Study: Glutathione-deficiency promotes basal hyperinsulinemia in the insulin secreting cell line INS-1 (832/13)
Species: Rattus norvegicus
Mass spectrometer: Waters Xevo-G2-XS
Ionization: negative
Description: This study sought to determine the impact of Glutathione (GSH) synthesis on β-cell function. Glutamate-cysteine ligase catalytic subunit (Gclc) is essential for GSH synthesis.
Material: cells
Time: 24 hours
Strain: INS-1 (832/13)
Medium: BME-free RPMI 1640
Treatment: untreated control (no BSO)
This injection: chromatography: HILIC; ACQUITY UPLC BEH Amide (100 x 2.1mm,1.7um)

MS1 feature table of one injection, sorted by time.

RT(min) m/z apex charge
4.62 124.263 6.4e4 -
4.62 489.093 3.6e4 1
4.62 612.918 3.1e4 1
4.62 124.745 2.4e4 -
4.62 775.889 1.6e4 1
4.62 106.980 9.4e3 -
4.62 211.129 8.1e3 -
4.62 938.863 7.6e3 -
4.62 399.063 4.2e4 1
4.62 309.111 1.7e4 1
4.62 449.946 1.0e4 -
4.62 306.087 9.1e3 -
4.62 290.973 5.7e3 -
4.63 323.044 6.4e4 -
4.63 307.084 4.3e4 -
4.63 365.054 3.0e4 -
4.63 277.073 2.1e4 -
4.63 443.122 1.6e4 -
4.63 328.106 1.6e4 -
4.63 281.106 1.5e4 -
4.63 311.015 2.9e4 -
4.63 547.923 1.5e4 -
4.63 533.908 6.6e3 -
4.63 341.107 5.9e3 -
4.63 549.925 5.8e3 -
4.64 221.985 6.1e4 1
4.64 482.932 2.1e4 1
4.64 113.023 1.6e4 -
4.64 161.045 1.1e4 -
4.64 580.907 1.0e4 1
4.64 468.915 9.7e3 -
4.64 645.901 7.2e3 -
4.64 319.962 6.2e3 -
4.64 501.901 6.1e3 -
4.64 156.989 8.3e4 1
4.64 417.937 2.3e4 -
4.64 352.942 2.2e4 1
4.64 207.967 1.6e4 -
4.64 254.967 1.5e4 -
4.64 515.914 1.3e4 1
4.64 403.921 1.1e4 -
4.64 142.974 1.1e4 -
4.64 450.922 8.5e3 -
4.64 338.928 8.2e3 -
4.65 303.079 2.5e4 1
4.65 474.994 1.5e4 1
4.65 539.988 1.5e4 1
4.65 460.978 9.1e3 1
4.65 285.120 8.9e3 -
4.65 572.971 8.0e3 1
4.65 525.972 7.9e3 -
4.65 604.982 6.5e3 -
4.65 226.048 6.3e3 -
4.65 637.965 5.9e3 1
4.65 255.130 6.6e4 1
4.65 200.033 5.2e4 -
4.65 280.043 3.7e4 -
4.65 271.404 2.4e4 -
4.65 532.051 2.0e4 1
4.65 581.174 2.0e4 1
4.65 589.113 1.9e4 1
4.65 524.115 1.7e4 1
4.65 276.123 1.6e4 -
4.65 597.045 1.2e4 -
4.65 410.001 1.2e4 -
4.65 518.036 1.1e4 1
4.65 426.140 9.9e3 -
4.65 467.059 8.6e3 -
4.65 453.042 7.0e3 -
4.65 630.029 6.3e3 -
4.65 687.091 6.2e3 -
4.65 507.979 6.0e3 -
4.65 391.126 6.0e3 1
4.65 312.023 5.7e3 -
4.66 198.074 1.2e4 -
4.66 510.099 6.8e3 -
4.66 296.135 4.5e4 1
4.66 596.046 6.8e3 -
4.67 323.044 6.2e4 1
4.67 293.033 4.1e4 1
4.67 365.054 4.0e4 -
4.67 116.319 2.5e4 -
4.67 305.032 1.3e4 -
4.67 490.134 1.1e4 1
4.67 433.077 9.8e3 1
4.67 498.070 8.5e3 1
4.67 443.121 7.5e3 -
4.67 373.054 7.5e3 1
4.67 471.032 7.1e3 -
4.67 588.109 6.8e3 -
4.67 264.027 4.3e4 -
4.67 251.104 2.2e4 -
4.67 121.087 1.4e4 -
4.67 315.999 7.6e3 1
4.67 600.023 5.9e3 1
4.68 220.022 9.0e3 -
4.68 562.066 1.7e4 1
4.68 319.127 1.4e4 -
4.68 656.080 1.0e4 1
4.69 399.297 8.2e4 1
4.69 180.312 7.2e4 -
4.69 119.048 4.1e4 -
4.69 399.458 2.7e4 -
4.69 327.062 2.4e4 1
4.69 189.095 1.9e4 -
4.69 180.955 1.7e4 -
4.69 408.126 1.4e4 -
4.69 93.033 1.1e4 1
4.69 188.092 8.8e3 -
4.70 253.997 9.7e3 1
4.70 421.075 3.6e4 1
4.70 262.068 1.4e4 -
4.71 262.071 1.4e4 -
4.71 207.097 1.1e4 -
4.71 522.137 6.5e3 1
4.71 207.100 1.1e4 -
4.72 281.106 9.5e3 -
4.72 203.082 1.0e4 1
4.72 202.047 6.8e3 -
4.73 196.060 2.4e4 1
4.75 268.095 5.9e4 1
4.75 277.073 3.4e4 -
4.75 384.067 1.8e4 -
4.75 313.119 1.6e4 1
4.75 276.076 7.3e3 -
4.76 303.110 4.6e4 1
4.76 349.094 2.7e4 -
4.76 348.098 6.7e3 -
4.76 401.077 2.1e4 1
4.76 225.055 1.9e4 -
4.77 367.456 4.7e4 -
4.77 545.153 1.8e4 1
4.77 259.413 1.3e4 -
4.77 368.307 1.2e4 -
4.77 368.465 8.0e3 -
4.77 341.065 7.8e3 -
4.77 333.049 7.3e3 -
4.77 506.162 6.8e3 1
4.77 186.092 4.4e4 1
4.77 144.082 3.6e4 1
4.77 529.178 2.4e4 1
4.77 326.455 1.6e4 -
4.77 325.091 1.3e4 -
4.77 652.223 1.1e4 1
4.77 691.210 8.8e3 1
4.77 424.101 7.0e3 1
4.77 489.096 6.5e3 -
4.78 408.126 1.8e4 -
4.78 675.238 1.8e4 1
4.78 149.059 9.7e3 -
4.78 185.021 8.9e3 -
4.78 168.081 6.3e3 -
4.78 668.196 5.9e3 1
4.78 157.097 6.2e4 1
4.79 454.132 2.5e4 1
4.79 493.122 2.5e4 1
4.79 347.064 1.1e4 -
4.79 470.106 7.8e3 1
4.79 291.005 6.6e3 -
4.79 247.061 6.2e3 -
4.79 477.148 9.0e4 1
4.79 331.092 3.5e4 1
4.79 306.088 2.2e4 -
4.79 357.106 2.1e4 1
4.79 518.128 8.9e3 1
4.80 628.168 6.3e3 -
4.81 331.088 3.8e4 1
4.81 365.134 2.2e4 -
4.81 214.071 1.5e4 -
4.81 245.092 9.8e3 -
4.81 464.169 7.4e3 -
4.81 383.063 7.5e4 1
4.81 401.075 2.7e4 1
4.81 275.032 1.5e4 -
4.81 335.133 1.4e4 1
4.82 279.362 3.5e4 -
4.82 408.089 1.3e4 1
4.82 446.056 1.2e4 1
4.82 130.245 9.8e3 -
4.82 491.168 6.9e3 1
4.82 613.057 6.7e3 1
4.82 128.784 5.8e4 -
4.82 430.084 3.4e4 1
4.82 133.051 1.4e4 -
4.82 597.081 1.2e4 1
4.82 188.001 6.6e3 -
4.83 210.037 2.2e4 -
4.83 581.108 9.9e3 1
4.83 248.970 9.2e3 -
4.84 297.070 4.8e4 -
4.84 146.045 2.0e4 -
4.85 443.162 2.9e4 -
4.85 404.090 5.3e4 1
4.85 130.086 4.5e4 1
4.85 552.217 3.0e4 -
4.85 114.055 2.9e4 1
4.85 141.016 1.6e4 -
4.85 292.140 1.5e4 1
4.85 202.108 1.1e4 -
4.85 648.198 7.2e3 -
4.86 384.088 1.4e4 -
4.86 302.037 1.1e4 1
4.86 573.225 7.6e3 1
4.86 671.264 6.2e3 -
4.86 541.207 2.8e4 1
4.86 603.236 2.7e4 1
4.86 1033.310 2.5e4 1
4.86 735.259 1.8e4 1
4.86 1049.287 6.4e3 1
4.86 767.209 6.1e3 1
4.87 564.223 4.5e4 1
4.87 335.068 2.8e4 1
4.87 527.156 7.3e3 1
4.87 526.219 6.6e3 -
4.87 560.211 6.0e3 -
4.88 79.956 2.9e4 -
4.88 773.227 3.1e4 1
4.89 241.964 8.1e4 -
4.89 242.627 3.3e4 -
4.89 475.411 3.0e4 -
4.89 475.586 7.9e3 -
4.89 239.378 8.9e4 -
4.89 241.961 8.5e4 -
4.89 106.979 6.0e3 -
4.90 207.080 5.2e4 1
4.90 235.077 3.6e4 1
4.90 242.882 2.6e4 -
4.90 193.065 4.5e4 1
4.91 499.811 7.8e4 -
4.91 499.958 6.7e4 -
4.91 1018.069 4.8e4 -
4.91 758.895 4.5e4 -
4.91 759.053 3.6e4 -
4.91 758.759 1.9e4 -
4.91 500.395 6.9e3 -
4.92 1017.932 5.7e4 -
4.92 502.620 4.0e4 -
4.92 843.259 1.9e4 -
4.92 519.155 1.7e4 -
4.92 779.234 1.5e4 1
4.92 376.152 8.8e3 -
4.92 562.116 8.7e3 -
4.93 743.458 6.5e4 -
4.93 259.073 6.3e4 1
4.93 401.301 5.3e4 -
4.93 307.077 5.0e4 1
4.93 320.420 3.0e4 -
4.93 746.178 2.7e4 -
4.93 302.079 2.4e4 1
4.93 1191.236 2.4e4 1
4.93 322.093 2.3e4 -
4.93 1109.231 2.0e4 -
4.93 683.163 1.6e4 -
4.93 295.051 1.5e4 -
4.93 341.077 1.2e4 -
4.93 601.158 1.1e4 -
4.93 552.216 1.0e4 -
4.93 909.194 7.6e4 -
4.93 1177.163 4.3e4 1
4.93 1013.162 3.5e4 1
4.93 505.083 2.4e4 1
4.93 931.152 2.4e4 1
4.93 483.502 2.2e4 -
4.93 423.080 1.3e4 -
4.93 847.169 1.2e4 -
4.93 257.057 1.1e4 -
4.93 849.144 8.7e3 -
4.93 1097.162 8.4e3 -
4.94 917.082 7.3e4 1
4.94 647.365 6.5e4 -
4.94 835.075 6.4e4 1
4.94 753.074 4.1e4 1
4.94 587.083 2.2e4 1
4.94 565.535 1.9e4 -
4.94 669.089 1.8e4 1
4.94 1081.091 9.0e4 1
4.94 999.088 8.7e4 1
4.94 1163.093 8.5e4 1
4.94 1058.131 6.6e4 1
4.94 729.384 3.6e4 -
4.94 811.402 2.4e4 -
4.94 893.421 1.8e4 -
4.94 896.126 1.2e4 -
4.94 671.068 9.5e3 -
4.95 1076.971 8.7e3 -
4.95 710.968 1.4e4 -
4.95 1158.964 9.2e3 -
4.95 643.984 7.0e3 1
4.95 942.970 7.0e3 -
4.95 1024.977 6.7e3 -
4.95 263.013 6.5e3 -
4.96 1076.961 9.5e3 -
4.96 628.964 9.4e3 -
4.96 495.003 6.6e3 -
4.96 492.991 2.2e4 1
4.96 560.977 1.8e4 -
4.96 577.000 8.5e3 -
4.96 263.010 7.6e3 -
4.97 276.991 6.5e4 -
4.97 741.000 1.1e4 -
4.97 1055.004 1.0e4 -
4.97 444.980 6.2e3 -
4.97 1188.971 5.9e3 -
4.97 194.988 1.2e4 -
4.97 725.986 1.1e4 -
4.97 890.999 8.2e3 -
4.98 374.142 1.3e4 1
4.98 526.987 7.4e3 -
4.98 456.143 6.7e3 -
4.98 374.013 7.9e4 1
4.98 740.002 3.2e4 -
4.98 1004.988 7.4e3 -
4.98 922.986 5.9e3 -
4.98 1099.034 5.8e3 -
4.99 1038.984 3.0e4 1
4.99 590.999 2.6e4 1
4.99 823.007 1.4e4 1
4.99 1180.039 1.3e4 1
4.99 973.001 9.7e3 1
4.99 875.979 6.4e3 -
4.99 957.982 7.5e3 -
5.00 223.170 4.8e4 -
5.00 1120.987 2.8e4 1
5.00 388.391 1.8e4 -
5.00 306.202 1.3e4 -
5.00 441.999 1.1e4 -
5.00 1166.029 6.0e3 -
5.00 455.228 3.6e4 -
5.00 359.994 7.6e3 -
5.00 944.021 6.9e3 -
5.00 862.002 6.8e3 -
5.01 1137.006 1.3e4 1
5.01 210.007 9.4e3 -
5.01 1086.988 9.2e3 -
5.01 593.016 7.0e3 -
5.01 619.141 7.4e3 -
5.01 944.010 6.2e3 -
5.02 1001.007 1.7e4 1
5.02 1019.999 5.8e3 -
5.03 862.017 7.9e3 -
5.03 1102.007 7.0e3 1
5.04 360.000 7.5e3 -
5.04 1181.025 7.2e3 -
5.04 1026.009 7.0e3 -
5.04 293.010 1.1e4 -
5.04 725.993 8.6e3 -
5.04 1084.013 6.1e3 1
5.05 868.036 7.1e3 -
5.05 540.021 6.3e3 -
5.05 1054.003 3.0e4 -
5.05 1168.993 9.6e3 -
5.05 593.023 8.2e3 -
5.05 1076.960 6.1e3 -
5.06 1136.007 2.9e4 -
5.07 1097.026 8.8e4 1
5.07 537.251 8.6e4 -
5.07 1179.029 7.2e4 1
5.07 672.992 5.3e4 1
5.07 754.995 3.4e4 -
5.07 783.312 3.2e4 -
5.07 919.001 2.9e4 1
5.07 836.999 2.9e4 -
5.07 457.016 2.6e4 -
5.07 1001.003 2.6e4 -
5.07 288.008 2.2e4 -
5.07 1083.009 2.1e4 1
5.07 619.472 1.9e4 -
5.07 701.507 1.7e4 -
5.07 1165.012 1.7e4 1
5.07 537.440 1.4e4 -
5.07 865.327 1.4e4 -
5.07 359.995 9.0e3 -
5.07 675.020 8.7e3 -
5.07 511.015 8.1e3 -
5.07 124.002 8.0e3 -
5.07 112.984 7.4e3 -
5.07 1024.970 6.6e3 -
5.07 860.966 5.8e3 -
5.08 616.018 4.0e4 1
5.08 534.016 3.8e4 -
5.08 698.024 3.5e4 -
5.08 452.013 2.7e4 -
5.08 370.009 2.5e4 -
5.08 780.023 2.1e4 -
5.08 944.026 1.4e4 -
5.08 1026.035 1.3e4 -
5.08 206.004 8.0e3 -
5.08 1108.020 8.7e3 -
5.08 1190.017 7.3e3 -
5.08 1114.048 7.1e3 -
5.09 1086.989 8.1e3 -
5.09 1152.029 6.7e3 -
5.10 890.991 6.8e3 -
5.10 224.021 8.1e4 1
5.11 1151.023 2.6e4 -
5.11 704.031 1.1e4 -
5.12 390.033 1.1e4 -
5.12 608.987 9.7e3 -
5.12 1190.035 6.5e3 -
5.13 1068.019 9.1e4 1
